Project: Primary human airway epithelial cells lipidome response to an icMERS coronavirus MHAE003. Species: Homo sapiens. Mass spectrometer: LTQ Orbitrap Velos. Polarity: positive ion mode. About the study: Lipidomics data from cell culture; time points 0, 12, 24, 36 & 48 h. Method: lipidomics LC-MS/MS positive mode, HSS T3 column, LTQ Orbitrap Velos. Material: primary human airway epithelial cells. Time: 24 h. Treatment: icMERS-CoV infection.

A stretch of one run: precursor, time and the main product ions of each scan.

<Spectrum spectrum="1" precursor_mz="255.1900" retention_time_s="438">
<m_z>237.2826 195.2179 219.2673 154.1653 113.1012 209.2417 131.0569 137.0483 123.0994 109.1080 181.1904 153.1805 223.2847 171.0229 167.1585</m_z>
<rel_int>100.0 19.3 12.7 12.3 4.5 3.6 3.4 3.3 2.8 2.3 2.0 1.3 1.1 1.1 1.0</rel_int>
</Spectrum>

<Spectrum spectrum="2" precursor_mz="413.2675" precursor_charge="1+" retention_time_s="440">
<m_z>395.4209 368.3705 313.0006 394.4453 396.3052 326.3254 367.4216 381.4039 355.3910 255.3111 297.3250 339.4190 281.3394 311.3790 349.3788 354.3642 380.3937 123.1607 295.3577 377.4142 340.3683 350.3539</m_z>
<rel_int>100.0 54.6 51.4 44.9 25.0 22.5 19.2 17.7 11.4 11.2 11.1 10.0 9.3 8.6 7.4 7.2 6.7 6.0 5.7 5.5 5.3 5.0</rel_int>
</Spectrum>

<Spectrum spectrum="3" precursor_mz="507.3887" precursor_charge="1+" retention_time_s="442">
<m_z>444.3987 462.4098 376.3761 445.1033 408.3904 489.4865 490.4057 376.9799 463.1686 475.4924 449.4194 360.4041</m_z>
<rel_int>100.0 35.4 27.5 4.3 3.6 3.5 1.8 1.6 1.5 1.5 1.3 1.3</rel_int>
</Spectrum>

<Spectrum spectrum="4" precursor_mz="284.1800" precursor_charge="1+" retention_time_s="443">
<m_z>266.2802 209.2482 267.2474 210.2285 98.1122 248.2878 268.1050 252.3133 228.1515 193.2372 224.2056 198.2404 238.2865 221.1932 223.2573 99.0777 181.1329 250.2404 179.1779 88.1068 155.1735</m_z>
<rel_int>100.0 83.3 74.2 28.6 5.2 3.9 3.2 3.0 2.8 2.8 2.8 2.6 2.3 2.1 2.0 1.8 1.5 1.4 1.3 1.3 1.3</rel_int>
</Spectrum>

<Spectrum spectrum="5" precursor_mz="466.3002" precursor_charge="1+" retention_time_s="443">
<m_z>408.3300 448.3960 421.3849 449.3773 353.3750 379.3820 390.4171 447.4302 140.1595 354.3488 378.3503 434.4306 277.2607 403.4234 392.3093 391.3792 406.3889 420.3847 389.4278 278.2883 227.2666 388.3055</m_z>
<rel_int>100.0 52.5 51.5 32.1 25.3 17.4 15.2 14.7 13.8 12.6 11.0 9.9 9.6 8.5 8.3 7.8 7.8 6.2 6.1 5.8 5.6 5.5</rel_int>
</Spectrum>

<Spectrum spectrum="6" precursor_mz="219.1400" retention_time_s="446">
<m_z>201.2264 191.2182 177.1011 149.1624 161.1658 163.2076 173.0695 123.1356 202.1942 191.8433 177.8991 111.1289 149.9582 133.0968 119.1302</m_z>
<rel_int>100.0 20.4 19.4 16.7 16.5 13.9 9.1 6.9 6.2 3.1 2.4 1.5 1.2 1.2 1.1</rel_int>
</Spectrum>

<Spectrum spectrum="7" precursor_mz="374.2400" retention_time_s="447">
<m_z>318.3433 356.4265 329.3639 357.3442 311.3621 291.3336 332.4062 328.3703 358.2479 339.4117 346.4026 319.1361 313.3885 342.4156 295.2258 315.3685 330.3331 262.3105 273.3420 297.2570 169.1741 125.1612</m_z>
<rel_int>100.0 47.6 45.0 18.8 18.8 17.4 14.8 10.0 7.8 5.2 4.7 4.0 2.8 2.7 2.7 2.4 2.4 2.1 2.1 2.0 1.7 1.7</rel_int>
</Spectrum>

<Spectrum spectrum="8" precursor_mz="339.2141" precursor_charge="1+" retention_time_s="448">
<m_z>263.2555 321.3635 309.3645 293.2181 263.9514 283.2710 307.2848 279.2820 303.3284 281.3145 322.3453 255.2347 251.2256 265.2976 223.2683 211.1971 195.1550 221.2307 311.3555 253.2583 237.2669 207.2277</m_z>
<rel_int>100.0 53.1 11.7 11.5 11.4 8.8 7.7 7.1 7.0 6.7 4.3 3.7 3.2 3.0 2.9 2.3 2.3 2.3 2.1 2.1 2.0 1.7</rel_int>
</Spectrum>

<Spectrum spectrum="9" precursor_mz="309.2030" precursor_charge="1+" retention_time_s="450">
<m_z>291.3273 277.2857 273.3356 249.3058 207.1787 292.2328 239.2291 209.2374 225.2326 181.1947 255.2642 267.3142 233.2937 137.1029 290.2845 281.2191 271.9655 183.2135 237.2607 245.2935 153.1541 236.2997</m_z>
<rel_int>100.0 20.4 16.1 15.3 12.8 11.4 10.9 9.4 8.6 6.3 5.3 4.7 4.7 4.6 4.3 4.2 4.2 3.9 3.9 3.7 3.6 3.5</rel_int>
</Spectrum>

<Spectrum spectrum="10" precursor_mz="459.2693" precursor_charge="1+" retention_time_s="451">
<m_z>441.4687 442.3565 140.0466 403.3850 414.5041 373.3350 423.4953 360.4085 387.4755 277.3457 327.3996 386.4656 371.3892 251.2136 412.3152 424.4783 357.4187 396.4460 398.9039 255.3095 233.2740 395.4592</m_z>
<rel_int>100.0 56.9 36.2 33.1 30.0 29.7 19.3 18.5 18.2 18.1 13.3 12.0 11.9 11.4 11.3 10.4 10.1 9.4 8.5 8.0 8.0 7.9</rel_int>
</Spectrum>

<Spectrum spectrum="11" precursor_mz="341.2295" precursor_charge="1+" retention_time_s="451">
<m_z>309.3127 323.3751 305.3569 253.2950 309.9167 277.3019 239.2589 240.2398 123.1304 267.3292 257.2573 324.3690 241.2729 179.1453 311.2139 139.1443 137.1267 183.1549 265.1456 141.1790 203.2528 299.3093</m_z>
<rel_int>100.0 80.7 32.6 14.7 13.3 12.8 10.3 8.4 5.3 4.8 4.4 4.3 3.4 2.7 2.7 2.7 2.5 2.4 2.1 2.1 2.0 1.9</rel_int>
</Spectrum>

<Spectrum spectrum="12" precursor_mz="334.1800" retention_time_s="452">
<m_z>250.1178 334.1756 306.1804 222.1230 316.1862 316.2253 166.0600 251.1018 149.0592</m_z>
<rel_int>100.0 76.3 7.9 2.5 2.2 1.8 1.3 1.1 1.1</rel_int>
</Spectrum>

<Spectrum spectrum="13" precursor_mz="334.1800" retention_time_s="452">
<m_z>250.1963 306.2737 316.2942 251.1770 317.2250 274.2153 232.1619 289.3204 219.1876 315.3451 288.2849 220.1936 278.2547 290.2964 302.3434 276.3120 271.2629</m_z>
<rel_int>100.0 18.3 17.8 12.6 3.4 2.1 2.0 2.0 1.9 1.8 1.7 1.5 1.3 1.3 1.2 1.1 1.1</rel_int>
</Spectrum>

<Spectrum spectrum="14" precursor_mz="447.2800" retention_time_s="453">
<m_z>402.4041 401.4237 431.2753 429.4706 415.4341 430.3510 387.4526 330.3958 388.3913 428.7182 383.3672 315.3706 432.3132 363.3562 359.3410 140.1333</m_z>
<rel_int>100.0 52.5 18.9 13.2 6.4 4.7 4.4 2.7 2.3 1.8 1.4 1.3 1.3 1.1 1.1 1.1</rel_int>
</Spectrum>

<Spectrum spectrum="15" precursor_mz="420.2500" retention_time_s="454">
<m_z>375.2457 403.2217 201.1109 202.1145 203.1164 374.2439 220.1313 129.0544 111.0440 331.1666 200.2452 130.0576 112.0478 313.1497 418.2688 168.1557 96.0029 155.0506</m_z>
<rel_int>100.0 35.1 28.1 21.4 18.1 11.4 11.2 8.6 6.9 6.7 4.7 4.6 4.1 3.8 3.5 3.3 3.1 3.0</rel_int>
</Spectrum>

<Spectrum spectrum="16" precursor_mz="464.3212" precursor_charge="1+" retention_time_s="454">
<m_z>388.3657 447.2677 446.4319 352.3411 419.3791 406.3618 401.3651 390.3750 445.5257 455.8558 391.3428 335.0560 363.3326 455.1931 400.7443 428.3540 140.1521 405.3843 404.4944 432.4370 407.4725 325.3866</m_z>
<rel_int>100.0 95.6 63.9 56.3 46.8 35.9 33.7 28.2 17.5 15.8 14.2 13.8 13.3 12.2 9.8 9.7 9.7 9.5 9.5 9.4 9.1 8.7</rel_int>
</Spectrum>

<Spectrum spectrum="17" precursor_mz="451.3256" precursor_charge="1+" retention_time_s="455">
<m_z>388.4235 406.3794 434.4384 389.0801 433.4443 392.4146 391.4017 419.4144 407.3214</m_z>
<rel_int>100.0 30.2 11.1 10.0 6.2 1.4 1.3 1.3 1.1</rel_int>
</Spectrum>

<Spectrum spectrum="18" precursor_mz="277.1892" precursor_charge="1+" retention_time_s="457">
<m_z>277.1931 245.1503 149.0594 149.0229 259.1318 217.0849 137.0957 203.1174 217.1218 123.0802 233.1508 259.2045 231.1376 189.0904 109.1010 219.1739 259.1641 155.0701 121.1009 194.1168 219.1373 221.0802</m_z>
<rel_int>100.0 17.4 8.0 7.7 2.6 1.8 1.7 1.2 1.2 1.1 1.1 1.0 1.0 0.9 0.8 0.8 0.8 0.7 0.7 0.7 0.6 0.6</rel_int>
</Spectrum>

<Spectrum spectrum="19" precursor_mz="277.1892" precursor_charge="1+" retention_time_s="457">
<m_z>259.2581 245.2896 149.1282 217.1936 203.1874 219.2219 205.1635 231.2214 241.3045 221.2021 155.1304 260.1344 235.2484 123.1180 201.1591 233.2769 223.2273 109.0831 193.2475 151.1768 165.1539 234.2971</m_z>
<rel_int>100.0 56.0 34.0 27.2 21.0 17.6 16.9 13.4 8.8 8.6 8.4 7.7 7.5 6.3 5.0 4.5 3.7 3.6 2.8 2.7 2.5 2.5</rel_int>
</Spectrum>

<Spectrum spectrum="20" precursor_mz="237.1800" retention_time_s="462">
<m_z>219.2704 219.9465 195.1512 163.1936 149.1523 161.1789 151.2002 167.1960 153.1075 168.1449 123.0953 178.0400 193.2310 111.0542 209.2667 135.1612 137.1810 181.1909 107.1105 119.1491</m_z>
<rel_int>100.0 13.7 11.7 3.8 3.1 2.2 2.2 2.2 2.2 2.2 2.1 1.8 1.8 1.7 1.6 1.5 1.4 1.4 1.3 1.0</rel_int>
</Spectrum>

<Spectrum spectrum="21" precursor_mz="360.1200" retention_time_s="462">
<m_z>360.1232 277.0497 140.1431 276.0661 246.1488 286.0507</m_z>
<rel_int>100.0 2.3 1.7 1.7 0.7 0.7</rel_int>
</Spectrum>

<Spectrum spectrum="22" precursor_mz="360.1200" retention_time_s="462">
<m_z>342.3636 343.3386 315.3343 297.3473 341.3333 314.3413 302.2867 277.2162 138.1428 328.3891 325.3345 276.3156 246.2382 262.2874 286.2343 296.3644 313.2615 345.3827 327.3620 242.2503 239.1775 183.1365</m_z>
<rel_int>100.0 36.9 33.0 23.8 19.2 18.3 17.3 16.7 13.9 13.7 11.3 11.0 10.9 9.5 9.1 8.7 8.3 7.8 7.6 7.6 6.8 5.9</rel_int>
</Spectrum>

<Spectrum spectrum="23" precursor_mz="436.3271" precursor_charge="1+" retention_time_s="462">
<m_z>391.2772 390.2739 277.1902 409.2884 419.2068 105.0697 123.1162 408.2850 233.1498 373.2323 167.0906 248.0155 291.3029 413.7727 149.8768 91.8639 418.2597 95.9435</m_z>
<rel_int>100.0 30.7 27.7 10.0 4.9 2.3 2.2 2.2 1.9 1.8 1.4 1.4 1.4 1.3 1.2 1.1 1.1 1.0</rel_int>
</Spectrum>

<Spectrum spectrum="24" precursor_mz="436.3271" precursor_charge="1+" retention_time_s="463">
<m_z>391.4232 277.3050 390.4171 419.3741 418.3976 378.4000 335.3602 278.2196 376.4625 334.3987 404.4368 373.4274 123.1630 209.2656 377.4185 380.3916 336.3271 400.1296 401.2873 165.1670 324.3684 99.1273</m_z>
<rel_int>100.0 88.3 46.1 45.0 43.6 26.0 10.2 7.7 7.2 6.5 5.6 4.7 3.5 3.4 3.3 2.9 2.7 2.7 2.4 2.4 2.3 2.3</rel_int>
</Spectrum>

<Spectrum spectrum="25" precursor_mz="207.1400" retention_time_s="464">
<m_z>189.1882 149.1973 151.1114 161.1660 165.1241 179.1974 163.1613 147.1431 135.1318 137.1801 189.9967 133.1646 164.0899 113.1091 107.1099 139.1390 150.1506 125.1494</m_z>
<rel_int>100.0 24.0 12.0 11.7 10.8 8.8 7.9 5.9 5.1 4.8 4.4 4.0 2.7 2.2 1.8 1.8 1.4 1.2</rel_int>
</Spectrum>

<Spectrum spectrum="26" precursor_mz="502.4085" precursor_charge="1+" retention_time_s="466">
<m_z>363.3751 140.1348 389.3814 116.1446 484.4824 470.4627 348.3739 485.3925 487.5465 439.3994 442.3154 428.3445 467.5095 444.4546 390.3991 400.4161 429.4911 457.2846 140.8891 292.2396 387.3735 468.5046</m_z>
<rel_int>100.0 88.6 87.4 34.8 27.8 25.9 22.1 15.0 12.7 10.9 9.2 8.4 8.4 8.1 7.8 5.3 5.3 4.7 4.6 4.5 4.0 4.0</rel_int>
</Spectrum>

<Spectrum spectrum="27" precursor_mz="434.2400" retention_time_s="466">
<m_z>389.3238 388.3376 416.3448 371.3099 390.0224 283.3167 417.2871 268.2921 282.2306 402.3755 332.3279 387.4217 269.2704 374.3884 353.4119 376.4118 370.4534 265.2781</m_z>
<rel_int>100.0 22.0 13.0 6.6 6.2 2.8 2.8 2.5 2.1 2.0 1.6 1.4 1.4 1.4 1.3 1.3 1.2 1.1</rel_int>
</Spectrum>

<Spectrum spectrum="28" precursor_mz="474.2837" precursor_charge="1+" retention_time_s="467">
<m_z>387.2960 413.4006 456.4570 362.3894 414.3879 374.3636 341.3402 457.3408 399.3853 335.3488 455.4456 411.2112 439.4234 400.3722 281.2126 372.3797 369.3139 416.4386 267.1710 429.3474 375.3600 355.3369</m_z>
<rel_int>100.0 25.3 17.5 16.6 12.0 11.9 11.7 8.3 7.7 7.2 7.0 6.4 5.9 5.8 5.3 5.0 4.6 4.6 4.3 4.3 3.9 3.8</rel_int>
</Spectrum>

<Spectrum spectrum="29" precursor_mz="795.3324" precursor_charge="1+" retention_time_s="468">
<m_z>777.3914 778.5132 409.2669 735.5874 786.7563 649.8514 763.1514 513.5000 656.7222 623.6932 763.7831 761.6118 759.5231 707.6122 687.6389 715.8193 760.7601 779.1826 689.6484 605.6064 425.4206 503.3937</m_z>
<rel_int>100.0 71.5 70.5 64.5 61.9 52.5 50.2 47.4 46.8 45.1 44.1 44.0 41.2 39.5 37.9 36.2 35.6 35.4 35.0 34.8 33.9 33.8</rel_int>
</Spectrum>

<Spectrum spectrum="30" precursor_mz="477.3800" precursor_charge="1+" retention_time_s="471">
<m_z>364.4425 376.4069 377.3973 365.4425 378.3986 348.4231 459.4617 432.3633 419.4405 349.4160 460.4113 337.3734 445.4313 458.5092 366.1810 414.3411 442.5086 441.4727 431.4862</m_z>
<rel_int>100.0 73.7 59.7 27.5 12.0 11.6 9.1 8.3 5.4 5.1 4.1 3.3 3.1 2.2 1.7 1.6 1.4 1.3 1.1</rel_int>
</Spectrum>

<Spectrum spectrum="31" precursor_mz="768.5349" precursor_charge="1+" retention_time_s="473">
<m_z>751.8568 393.4649 502.5996 545.1230 511.4145 475.7552 751.1013 616.6024 740.2561 670.8546 482.5161 606.5251 714.8563 488.4024 463.7748 534.8896 467.5486 732.5364 382.3698 441.0626</m_z>
<rel_int>100.0 32.3 31.2 30.1 29.5 23.0 22.7 21.6 19.2 18.9 18.6 16.9 16.5 11.4 8.0 7.0 6.6 5.7 3.7 3.0</rel_int>
</Spectrum>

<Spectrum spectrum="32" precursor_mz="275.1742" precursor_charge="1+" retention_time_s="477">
<m_z>219.2423 257.2896 219.9584 233.2471 137.1835 191.2306 204.9366 207.2108 258.1837 153.1840 199.0408 173.2166 216.1205 230.1662 163.0343 266.9485 240.0278 187.1009 234.0813 207.9377 256.2729 258.8594</m_z>
<rel_int>100.0 84.4 19.9 18.6 11.2 7.6 6.8 6.2 4.4 3.2 2.8 2.3 2.1 2.0 2.0 2.0 2.0 1.9 1.9 1.9 1.8 1.6</rel_int>
</Spectrum>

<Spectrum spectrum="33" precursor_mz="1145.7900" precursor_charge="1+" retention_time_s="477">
<m_z>1046.1538 1110.1614 1097.6171 834.6007 920.8002 483.2759 1128.3573 1082.7012 1041.2823 842.9542</m_z>
<rel_int>100.0 51.0 48.6 43.0 28.9 27.6 27.1 18.4 13.0 5.0</rel_int>
</Spectrum>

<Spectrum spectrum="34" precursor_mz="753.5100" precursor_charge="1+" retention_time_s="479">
<m_z>377.4177 378.4069 376.4059 379.2588</m_z>
<rel_int>100.0 62.2 59.0 2.8</rel_int>
</Spectrum>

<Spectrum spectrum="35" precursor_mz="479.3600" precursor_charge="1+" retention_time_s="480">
<m_z>376.4579 461.4383 378.3766 377.3956 434.4615 447.5061 419.5083 420.3736 443.4769 351.4329 379.3792 437.4843 444.2445 464.5182 380.4614 423.1690 441.3845 196.0697 294.0812 370.2015 417.4792 424.3828</m_z>
<rel_int>100.0 48.7 36.0 27.0 19.0 10.5 10.1 7.4 7.1 6.1 4.9 3.4 2.8 2.7 2.6 2.5 2.5 2.4 2.3 2.2 2.1 2.1</rel_int>
</Spectrum>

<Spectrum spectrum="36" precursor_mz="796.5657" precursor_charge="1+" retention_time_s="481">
<m_z>765.6577 779.6234 422.4020 425.3500 762.4633 667.6357 753.3932 709.7888 696.5088 761.7228 679.3680 419.5112 677.7557 459.3456 647.1882 587.4725 390.3402 481.3317 409.3167 641.7946 539.7102 541.4149</m_z>
<rel_int>100.0 58.9 47.1 40.9 31.5 29.3 28.9 26.2 24.7 24.3 23.3 21.6 20.7 20.7 20.5 20.2 19.9 19.9 18.8 16.9 16.9 16.9</rel_int>
</Spectrum>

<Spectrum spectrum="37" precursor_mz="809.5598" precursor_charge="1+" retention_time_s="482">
<m_z>434.2426 376.3560 791.6282 416.2868 711.7976 708.7443 362.2717 543.6600 732.5586 777.6716 689.7281 750.8514 564.5428 771.6021 773.5841 414.0529 662.5948 332.2822 443.1693 751.6901 412.2729 417.1369</m_z>
<rel_int>100.0 24.7 21.0 17.7 9.6 8.8 7.8 7.2 6.9 6.7 6.4 5.7 5.7 4.7 4.6 4.6 4.5 4.2 4.2 3.9 3.7 3.4</rel_int>
</Spectrum>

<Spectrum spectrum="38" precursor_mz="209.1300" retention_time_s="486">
<m_z>209.1280 126.0547 125.0707 108.0443 181.0491 191.1175 135.0551 192.1016 163.0388 153.0907 191.0699 102.0913</m_z>
<rel_int>100.0 30.9 12.5 3.0 2.1 1.8 1.1 0.7 0.7 0.7 0.7 0.6</rel_int>
</Spectrum>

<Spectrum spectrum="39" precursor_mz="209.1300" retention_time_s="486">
<m_z>191.1993 126.1697 153.1401 181.1247 191.8942 149.1607 137.1037 182.0257 135.1608 113.1304 160.9104 153.8050 150.1944 111.0655 152.0716</m_z>
<rel_int>100.0 94.2 49.3 27.5 15.2 12.6 10.5 4.4 3.5 2.5 2.2 2.2 2.1 1.9 1.1</rel_int>
</Spectrum>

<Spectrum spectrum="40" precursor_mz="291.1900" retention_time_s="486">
<m_z>274.3370 245.2547 215.2301 195.2396 275.3364 167.1829 125.1290 151.1726 203.1706 219.2790 201.0983 244.0774 139.1288 113.0541 248.8384 213.1206</m_z>
<rel_int>100.0 83.0 35.0 29.1 26.8 21.5 21.2 20.4 19.6 16.8 11.1 10.9 10.8 8.0 7.6 7.4</rel_int>
</Spectrum>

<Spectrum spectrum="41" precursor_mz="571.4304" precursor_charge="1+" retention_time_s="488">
<m_z>196.2115 124.1189 195.0978 196.8684 376.3910 139.0738 553.5880 153.1718</m_z>
<rel_int>100.0 28.7 12.0 7.6 2.7 2.1 1.6 1.6</rel_int>
</Spectrum>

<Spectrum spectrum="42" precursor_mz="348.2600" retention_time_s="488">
<m_z>330.3561 264.2216 306.2867 292.2793 163.1794 265.2514 320.2050 303.2534 316.3919 302.3012 226.1943 137.0142 262.9850 271.2562 313.2626 290.2766 289.1971 225.1828 178.2033 155.1474 307.1169 325.2267</m_z>
<rel_int>100.0 90.1 75.3 49.8 32.5 18.6 8.4 7.9 7.9 7.4 7.0 5.2 4.6 4.2 4.1 3.8 3.5 3.4 3.3 3.2 3.1 3.1</rel_int>
</Spectrum>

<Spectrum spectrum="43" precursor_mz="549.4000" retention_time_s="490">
<m_z>531.5506 376.3826 174.2189 377.3491 532.2029 530.7456</m_z>
<rel_int>100.0 62.0 24.0 5.7 4.9 4.7</rel_int>
</Spectrum>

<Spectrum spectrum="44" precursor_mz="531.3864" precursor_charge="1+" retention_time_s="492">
<m_z>376.4369 377.0923</m_z>
<rel_int>100.0 12.3</rel_int>
</Spectrum>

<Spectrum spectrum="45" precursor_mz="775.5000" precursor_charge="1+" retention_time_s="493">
<m_z>399.2436 398.2399 400.2468 260.1487 382.2079 171.1366 328.1588 259.1372 245.1165 106.9125 259.8386 312.1193 145.8176 376.2607 533.3751 201.8383 400.1884 759.1033 440.7839 537.5590 388.4501 332.3728</m_z>
<rel_int>100.0 55.7 49.8 12.8 7.7 6.0 5.5 4.5 4.1 3.4 3.1 3.1 3.1 3.1 3.1 3.0 2.9 2.9 2.9 2.8 2.8 2.8</rel_int>
</Spectrum>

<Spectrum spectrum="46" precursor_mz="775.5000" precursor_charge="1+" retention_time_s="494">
<m_z>399.3820 400.3684 398.4011 401.4733 757.7537 758.7322</m_z>
<rel_int>100.0 66.3 60.9 1.4 1.3 1.1</rel_int>
</Spectrum>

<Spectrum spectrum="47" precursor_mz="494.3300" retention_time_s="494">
<m_z>119.0811 118.1223 307.2659 376.2565 382.2537 119.1253 116.1060 474.3813 302.1779 377.2617 117.1103 140.1429 381.2504 394.8910 333.9126 116.0550 106.9327 312.0362 379.2589 275.3343</m_z>
<rel_int>100.0 27.1 24.5 8.4 5.7 5.4 3.9 3.9 3.5 3.2 3.1 2.9 2.4 2.2 2.1 2.1 2.1 2.1 1.9 1.7</rel_int>
</Spectrum>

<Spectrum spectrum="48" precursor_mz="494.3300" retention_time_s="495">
<m_z>119.0708 381.4496 382.4096 377.4642 477.4973 460.5023 458.4863 449.5507 459.5608 434.4183 227.2495 431.4941 448.9292 383.1470 450.5233 366.3571 474.5814 140.1443 464.5198 436.5259 310.3727 475.4867</m_z>
<rel_int>100.0 62.0 42.4 22.4 18.0 16.1 13.4 12.4 11.1 9.3 8.2 7.0 6.6 6.3 5.7 5.6 5.3 4.9 4.8 4.7 4.2 4.2</rel_int>
</Spectrum>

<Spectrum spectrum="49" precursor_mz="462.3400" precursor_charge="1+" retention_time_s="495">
<m_z>445.3052 444.4977 376.4560 360.4294 427.3887 446.2064 399.3226 430.3275 443.6724 388.4606 434.4550 406.3877 405.4432 416.4510 420.3384 418.4297 350.4119 361.3516 365.4017 385.3685 447.4710 417.4619</m_z>
<rel_int>100.0 25.5 25.0 3.3 3.0 2.8 2.7 2.4 2.3 2.1 2.0 1.8 1.6 1.6 1.5 1.5 1.5 1.3 1.3 1.3 1.2 1.2</rel_int>
</Spectrum>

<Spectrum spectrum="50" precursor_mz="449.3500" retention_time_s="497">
<m_z>376.2581 449.3468 404.2892 377.2611 260.1493 259.1425</m_z>
<rel_int>100.0 32.6 15.4 14.3 1.4 1.1</rel_int>
</Spectrum>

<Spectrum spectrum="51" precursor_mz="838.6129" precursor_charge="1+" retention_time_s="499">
<m_z>653.8099 631.7689 463.4204 820.7367 567.4357 821.7223 751.7224 651.1296 208.1781 748.5775 654.6069 777.2627 536.2732 793.5548 738.6184 740.8943 764.7832 801.5305 680.6255 727.1713 551.5669 822.4073</m_z>
<rel_int>100.0 84.8 79.5 55.8 50.1 49.1 38.1 31.7 29.9 27.5 25.1 25.0 21.6 19.2 18.7 18.3 18.3 17.7 16.8 16.8 16.4 16.2</rel_int>
</Spectrum>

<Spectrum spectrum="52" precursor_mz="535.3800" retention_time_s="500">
<m_z>142.1222 160.1327 376.2586</m_z>
<rel_int>100.0 98.8 18.8</rel_int>
</Spectrum>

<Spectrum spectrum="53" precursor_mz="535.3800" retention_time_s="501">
<m_z>517.5286 376.3902 160.2002 142.1844 377.0900 518.3869 503.5261 524.0311</m_z>
<rel_int>100.0 75.9 13.0 7.3 4.4 2.9 1.4 1.1</rel_int>
</Spectrum>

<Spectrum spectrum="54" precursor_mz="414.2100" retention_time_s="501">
<m_z>397.3680 396.4108 351.3291 395.4344 379.3470 354.4260 312.2606 313.2969 378.4308 316.3546 330.3919 353.4222 368.3989 297.3091 328.3043 377.3976 295.3359 357.4056 381.4067 339.2952 398.2914 281.3507</m_z>
<rel_int>100.0 71.5 29.8 26.9 26.3 24.9 19.9 17.7 16.6 12.6 11.9 10.1 8.9 8.2 7.8 7.5 7.0 6.7 6.7 6.6 6.5 6.4</rel_int>
</Spectrum>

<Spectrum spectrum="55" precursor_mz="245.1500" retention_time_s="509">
<m_z>203.2112 189.0679 201.2328 149.1631 173.1665 162.1814 199.2424 213.2216 189.8320 173.8518 218.1659 229.0427 204.1659 183.8180 116.1297 186.2301 193.7812 164.0492 132.8382</m_z>
<rel_int>100.0 50.3 45.0 17.9 16.2 10.8 8.5 6.1 5.4 5.3 3.9 2.1 1.6 1.4 1.2 1.2 1.2 1.2 1.0</rel_int>
</Spectrum>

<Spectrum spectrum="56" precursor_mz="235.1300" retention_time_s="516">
<m_z>217.1998 179.1528 218.0309 149.1028 113.0713 151.1323 179.8171 177.1702</m_z>
<rel_int>100.0 21.4 7.3 4.3 2.1 2.0 1.7 1.2</rel_int>
</Spectrum>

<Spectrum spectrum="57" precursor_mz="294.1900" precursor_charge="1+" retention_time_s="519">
<m_z>209.2556 276.2672 275.2994 277.2653 219.2680 191.2383 212.1012 220.2773 165.0167 262.3280 271.8426 192.1695 265.2477 207.2487 249.3118 217.0685 205.1665</m_z>
<rel_int>100.0 61.2 21.9 10.4 9.9 9.4 6.8 6.4 5.1 3.9 3.6 3.1 2.9 2.4 1.8 1.5 1.2</rel_int>
</Spectrum>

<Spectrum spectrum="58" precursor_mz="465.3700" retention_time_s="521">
<m_z>465.3697 395.2771 291.1921 140.1431 247.1630 302.1742 376.2620 398.1640 258.0005 345.1958 135.8235 266.7919 461.1922 234.2344 273.0881 285.2505 104.8691</m_z>
<rel_int>100.0 37.1 27.5 22.1 21.2 20.7 18.3 14.9 14.5 14.1 13.9 13.9 13.9 13.1 12.9 12.4 12.1</rel_int>
</Spectrum>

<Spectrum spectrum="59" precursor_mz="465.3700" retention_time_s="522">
<m_z>377.4049 378.3644 447.4872 376.4129 395.4683 353.3619 335.0152 405.2628 433.3023 407.4292 420.4847 379.3431 414.4711 351.2766 363.3181 421.4162 335.8693 391.3983 234.9746 261.2917 437.4937 415.7590</m_z>
<rel_int>100.0 38.4 37.0 33.4 23.0 12.1 12.0 9.8 7.7 6.5 5.1 5.1 4.8 4.1 4.0 3.4 3.3 3.0 2.8 2.7 2.7 2.5</rel_int>
</Spectrum>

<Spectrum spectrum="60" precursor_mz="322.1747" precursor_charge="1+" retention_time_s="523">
<m_z>304.3065 303.3088 290.3584 266.3109 248.2957 305.3191 238.2301 308.6877 280.3266 237.2245 277.3441 140.1380 291.3606 249.2611 267.0928 138.1668 205.2271 274.3395 287.2908 259.7508 150.1746 278.3472</m_z>
<rel_int>100.0 54.2 51.4 49.9 26.8 25.6 14.1 12.7 12.7 11.9 10.4 8.7 8.0 8.0 7.7 5.4 5.3 4.3 4.1 4.0 3.9 3.9</rel_int>
</Spectrum>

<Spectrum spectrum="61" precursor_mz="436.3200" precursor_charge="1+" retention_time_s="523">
<m_z>377.2614 352.1851 376.2563 378.2662 302.1737 422.9688 251.0970 226.9420 248.8565 390.8696 335.1621 290.1801 286.1828</m_z>
<rel_int>100.0 31.8 12.9 11.1 8.8 6.2 6.2 5.3 5.3 5.0 4.9 4.7 4.6</rel_int>
</Spectrum>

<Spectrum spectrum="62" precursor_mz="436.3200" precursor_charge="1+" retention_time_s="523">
<m_z>377.3624 418.4052 391.3875 376.3394 419.4373 378.4280 402.3932 349.4053 352.3138 390.4026 404.3800 353.3221 380.0569 334.4010 373.3529 204.1687 392.2719 408.3559 251.2177 248.2682 362.4035 421.3709</m_z>
<rel_int>100.0 53.1 38.2 19.4 18.7 11.1 9.8 8.8 8.6 7.4 6.9 6.4 4.6 4.3 4.3 4.1 3.8 3.7 3.5 2.7 2.7 2.6</rel_int>
</Spectrum>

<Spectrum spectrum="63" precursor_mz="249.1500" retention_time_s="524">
<m_z>127.1238 231.2750 149.1263 189.1913 203.1731 217.2514 207.1792 135.0967 221.2421 167.2090 191.1947 193.1515 83.1145 179.0519 232.2641 132.1621 151.1551 165.1150 213.2137 161.1926 203.9937 216.2278</m_z>
<rel_int>100.0 58.1 20.9 10.3 8.4 6.9 6.7 5.9 5.8 4.6 4.4 3.1 2.6 2.5 2.3 2.1 2.1 2.0 2.0 1.9 1.5 1.4</rel_int>
</Spectrum>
